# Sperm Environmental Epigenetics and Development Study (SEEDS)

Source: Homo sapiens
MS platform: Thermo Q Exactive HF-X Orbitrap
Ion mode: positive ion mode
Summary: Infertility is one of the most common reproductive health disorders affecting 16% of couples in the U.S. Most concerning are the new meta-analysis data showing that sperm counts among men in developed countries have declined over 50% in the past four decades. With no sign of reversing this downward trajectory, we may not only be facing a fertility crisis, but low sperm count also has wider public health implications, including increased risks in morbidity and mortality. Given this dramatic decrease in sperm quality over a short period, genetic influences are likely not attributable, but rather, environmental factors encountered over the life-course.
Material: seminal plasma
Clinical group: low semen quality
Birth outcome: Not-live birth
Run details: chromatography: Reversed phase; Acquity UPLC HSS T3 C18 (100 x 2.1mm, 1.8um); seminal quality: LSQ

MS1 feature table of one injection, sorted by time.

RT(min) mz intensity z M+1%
16.18 813.686 3.0e6 1 46
16.18 416.222 2.1e6 - -
16.18 83.086 2.1e6 - -
16.18 430.212 1.7e6 - -
16.18 156.100 1.3e6 - -
16.18 94.041 1.2e6 - -
16.18 295.115 4.4e5 - -
16.18 109.065 4.2e5 - -
16.18 118.069 3.6e5 - -
16.21 76.047 5.7e5 - -
16.25 149.012 1.1e7 - -
16.25 163.977 2.3e6 - -
16.25 122.985 1.6e6 - -
16.25 150.008 5.6e5 - -
16.25 172.979 4.9e5 - -
16.25 174.976 4.8e5 - -
16.25 323.292 4.1e5 - -
16.25 202.010 3.6e5 - -
16.25 123.099 3.4e5 - -
16.25 136.004 3.4e5 - -
16.28 133.035 3.6e6 - -
16.28 154.956 3.2e6 - -
16.28 167.988 2.4e6 - -
16.28 168.986 1.0e6 - -
16.28 166.981 6.3e5 - -
16.28 139.070 3.7e5 - -
16.28 327.008 3.5e5 - -
16.30 329.176 1.6e6 - -
16.30 134.997 4.6e5 - -
16.30 119.980 3.4e5 - -
16.33 305.247 3.3e6 - -
16.33 185.974 3.3e5 - -
16.36 125.058 6.3e5 - -
16.36 435.306 4.6e5 - -
16.36 134.036 4.3e5 - -
16.36 150.016 3.6e5 - -
16.38 151.005 1.8e7 - -
16.38 357.300 6.3e6 - -
16.38 339.289 5.7e6 - -
16.38 265.252 5.1e6 - -
